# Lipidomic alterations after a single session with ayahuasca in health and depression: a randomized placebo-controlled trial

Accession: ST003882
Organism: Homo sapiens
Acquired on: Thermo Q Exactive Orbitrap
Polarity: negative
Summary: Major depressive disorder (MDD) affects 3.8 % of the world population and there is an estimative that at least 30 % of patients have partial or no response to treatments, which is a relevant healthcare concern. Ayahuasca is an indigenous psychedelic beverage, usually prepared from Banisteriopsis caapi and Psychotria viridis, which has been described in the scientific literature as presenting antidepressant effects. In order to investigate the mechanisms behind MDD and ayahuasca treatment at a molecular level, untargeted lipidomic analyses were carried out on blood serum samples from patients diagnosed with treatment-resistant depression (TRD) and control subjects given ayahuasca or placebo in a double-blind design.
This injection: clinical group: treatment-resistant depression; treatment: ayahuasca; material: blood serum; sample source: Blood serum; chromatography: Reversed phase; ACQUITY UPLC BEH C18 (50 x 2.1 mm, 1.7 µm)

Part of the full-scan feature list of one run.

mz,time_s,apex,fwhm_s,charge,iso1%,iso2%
280.9741,327,4.3e5,7,-,-,-
618.2984,327,4.3e5,7,1,47,-
591.2802,327,3.5e5,5,1,35,49
513.3021,327,3.0e5,6,-,-,-
389.5000,327,1.7e5,6,-,-,-
389.0898,327,1.3e5,6,-,-,-
217.0902,327,1.2e5,32,-,-,-
329.1606,327,1.2e5,6,-,-,-
224.0232,327,1.2e5,42,-,-,-
479.3225,327,1.1e5,17,-,-,-
494.3412,327,1.0e5,30,-,-,-
116.9209,327,9.6e4,19,-,-,-
257.1031,327,8.6e4,22,-,-,-
259.1551,327,8.4e4,27,-,-,-
213.0156,327,8.4e4,9,-,-,-
471.2810,327,2.8e5,8,-,-,-
445.2574,327,2.7e5,4,-,-,-
496.3130,327,2.3e5,9,-,-,-
219.9991,327,1.3e5,5,-,-,-
189.0073,327,1.3e5,5,-,-,-
369.3010,327,1.2e5,34,-,-,-
139.0070,327,1.1e5,63,-,-,-
149.0607,327,9.2e4,23,-,-,-
165.0407,327,8.4e4,11,-,-,-
250.9815,328,5.4e5,161,-,-,-
141.0112,328,2.8e5,30,-,-,-
417.3221,328,1.9e5,8,-,-,-
515.3005,328,1.3e5,3,-,-,-
271.2281,328,1.3e5,64,-,-,-
229.1078,328,8.6e4,16,-,-,-
221.1819,328,8.4e4,7,-,-,-
197.1182,328,8.3e4,5,-,-,-
216.9885,329,1.5e5,6,-,-,-
131.0713,329,1.4e5,20,-,-,-
243.1601,329,1.2e5,12,-,-,-
547.3118,329,1.0e5,18,-,-,-
620.2988,329,8.7e4,7,-,-,-
139.0231,329,8.5e4,35,-,-,-
100.9336,330,2.1e5,8,-,-,-
442.9796,330,1.7e5,87,-,-,-
689.5570,330,1.4e5,9,-,-,-
257.2396,330,1.3e5,26,-,-,-
522.2389,330,1.3e5,9,-,-,-
423.3843,330,1.1e5,12,-,-,-
336.9521,330,9.8e4,8,-,-,-
431.2282,330,8.3e4,8,-,-,-
661.5263,330,1.4e5,9,-,-,-
140.9724,330,1.4e5,32,-,-,-
141.0921,330,1.2e5,32,-,-,-
407.2651,330,1.2e5,87,-,-,-
171.0663,330,1.0e5,36,-,-,-
223.0278,330,9.0e4,8,-,-,-
333.1556,330,8.9e4,17,-,-,-
225.1132,331,1.1e5,27,-,-,-
274.9622,331,1.0e5,24,-,-,-
572.8045,331,9.0e4,9,-,-,-
206.9803,331,8.5e4,9,-,-,-
145.0870,331,8.3e4,10,-,-,-
221.0666,332,1.8e5,8,-,-,-
364.9281,333,1.2e5,8,-,-,-
173.0454,333,1.0e5,36,-,-,-
216.9888,335,1.3e5,10,-,-,-
334.9927,335,8.4e4,22,-,-,-
660.3492,337,9.6e4,7,-,-,-
352.9486,337,9.1e4,19,-,-,-
361.1867,338,8.5e4,14,-,-,-
375.2934,338,1.1e5,75,-,-,-
146.9608,340,1.4e5,6,-,-,-
125.0431,340,1.1e5,40,-,-,-
408.8697,340,1.1e5,43,-,-,-
319.0337,340,8.4e4,11,-,-,-
467.2860,341,2.6e5,24,-,-,-
465.2729,341,1.6e5,62,-,-,-
146.9598,341,1.5e5,20,-,-,-
465.2797,341,1.2e5,4,-,-,-
591.2798,341,9.4e4,32,-,-,-
139.0070,341,9.3e4,32,-,-,-
337.2360,342,1.9e5,73,-,-,-
818.5872,342,1.1e5,12,-,-,-
142.9097,342,9.8e4,121,-,-,-
415.3066,343,2.1e5,7,-,-,-
158.9889,343,1.3e5,55,-,-,-
216.9154,343,1.2e5,8,-,-,-
298.1562,343,9.5e4,14,-,-,-
336.9517,343,8.5e4,8,-,-,-
217.0171,343,1.4e5,12,-,-,-
253.1444,343,9.7e4,12,-,-,-
185.0277,343,8.3e4,20,-,-,-
287.9114,344,3.1e5,151,-,-,-
465.3418,344,2.0e5,70,-,-,-
216.9188,344,1.7e5,28,-,-,-
183.0046,344,9.0e4,35,-,-,-
123.0564,344,8.2e4,7,-,-,-
217.0139,345,3.3e5,56,-,-,-
490.8731,345,9.5e4,16,-,-,-
616.3254,345,9.4e4,21,-,-,-
315.1812,345,8.4e4,22,-,-,-
547.3110,345,1.0e5,17,-,-,-
118.0411,345,9.8e4,22,-,-,-
451.8752,345,9.5e4,40,-,-,-
371.1705,345,8.6e4,8,-,-,-
523.2560,346,1.1e5,5,-,-,-
360.1927,346,1.0e5,5,-,-,-
391.3055,346,8.3e4,13,-,-,-
351.2517,346,8.3e4,4,-,-,-
469.8852,347,1.9e5,113,-,-,-
217.0870,347,1.5e5,17,-,-,-
141.0609,347,1.4e5,15,-,-,-
141.0120,348,2.5e5,13,-,-,-
406.9360,348,1.2e5,27,-,-,-
689.5571,348,1.6e5,11,-,-,-
141.0625,348,1.3e5,19,-,-,-
421.2989,348,1.2e5,7,-,-,-
146.9601,349,1.6e5,4,-,-,-
465.3346,349,1.1e5,7,-,-,-
391.3158,349,9.3e4,7,-,-,-
217.1079,350,8.7e4,3,-,-,-
183.0330,350,8.6e4,6,-,-,-
243.1601,351,1.0e5,90,-,-,-
275.0262,352,1.2e5,78,-,-,-
364.9280,352,9.3e4,22,-,-,-
431.2284,352,9.3e4,55,-,-,-
625.2370,353,9.5e4,8,-,-,-
276.9429,353,9.2e4,40,-,-,-
140.9721,353,1.4e5,26,-,-,-
117.0557,353,9.1e4,66,-,-,-
146.9183,353,8.6e4,113,-,-,-
257.1396,354,1.2e5,37,-,-,-
336.8937,354,1.2e5,29,-,-,-
276.9313,354,1.1e5,171,-,-,-
301.1295,354,8.9e4,18,-,-,-
410.1624,354,8.5e4,9,-,-,-
355.9777,355,4.5e5,120,-,-,-
270.2522,355,1.2e5,13,-,-,-
457.9982,355,1.0e5,64,-,-,-
241.1808,355,8.7e4,40,-,-,-
433.9551,355,1.4e5,16,-,-,-
155.1077,355,1.0e5,39,-,-,-
188.9718,355,9.9e4,57,-,-,-
163.0400,355,9.8e4,18,-,-,-
285.2072,356,1.1e5,17,-,-,-
352.9487,356,1.1e5,69,-,-,-
347.8782,356,9.8e4,33,-,-,-
125.9001,357,8.5e4,4,-,-,-
331.1762,357,8.3e4,6,-,-,-
175.0975,358,9.4e4,39,-,-,-
343.1759,358,8.9e4,14,-,-,-
193.0869,358,8.5e4,12,-,-,-
176.9809,358,1.1e5,20,-,-,-
357.1918,358,9.5e4,48,-,-,-
391.3158,358,9.3e4,4,-,-,-
146.9598,359,1.6e5,22,-,-,-
327.1806,359,1.2e5,106,-,-,-
257.1030,359,1.0e5,22,-,-,-
206.9802,359,8.5e4,6,-,-,-
415.3064,360,1.7e5,8,-,-,-
300.0808,360,9.0e4,9,-,-,-
225.1495,360,8.3e4,8,-,-,-
508.8130,361,9.3e4,10,-,-,-
309.2798,362,1.7e5,7,-,-,-
378.9849,362,1.0e5,22,-,-,-
217.0169,363,1.6e5,4,-,-,-
356.9769,363,1.1e5,53,-,-,-
329.1606,363,1.1e5,37,-,-,-
465.2796,363,1.0e5,14,-,-,-
517.0033,363,9.4e4,10,-,-,-
382.0125,363,1.6e5,18,-,-,-
216.9888,363,1.4e5,7,-,-,-
225.1134,363,9.0e4,4,-,-,-
112.0016,364,1.1e5,121,-,-,-
479.3229,364,1.0e5,10,-,-,-
234.9286,364,9.8e4,75,-,-,-
217.1080,364,9.5e4,41,-,-,-
118.0411,365,9.7e4,10,-,-,-
547.3112,366,1.1e5,14,-,-,-
339.2903,366,1.3e5,12,-,-,-
327.1806,366,8.7e4,33,-,-,-
141.0112,367,2.7e5,45,-,-,-
216.9197,367,1.2e5,8,-,-,-
231.0872,367,9.3e4,20,-,-,-
169.0170,367,8.7e4,4,-,-,-
480.3092,368,1.8e5,5,-,-,-
347.8783,368,8.8e4,6,-,-,-
343.0369,368,8.8e4,25,-,-,-
412.9503,368,9.2e4,54,-,-,-
193.0869,368,8.3e4,4,-,-,-
127.0764,370,8.6e4,24,-,-,-
218.9633,371,8.9e4,19,-,-,-
389.1818,371,8.7e4,11,-,-,-
173.0454,372,8.8e4,24,-,-,-
604.3615,373,2.0e5,9,1,36,-
415.2335,373,9.4e4,29,-,-,-
490.8728,373,8.7e4,13,-,-,-
234.9756,374,1.4e5,25,-,-,-
255.1239,374,9.6e4,33,-,-,-
141.0111,374,2.8e5,25,-,-,-
378.9848,374,1.2e5,7,-,-,-
376.9437,375,1.1e5,9,-,-,-
286.9508,376,8.3e4,22,-,-,-
146.9720,376,1.9e5,116,-,-,-
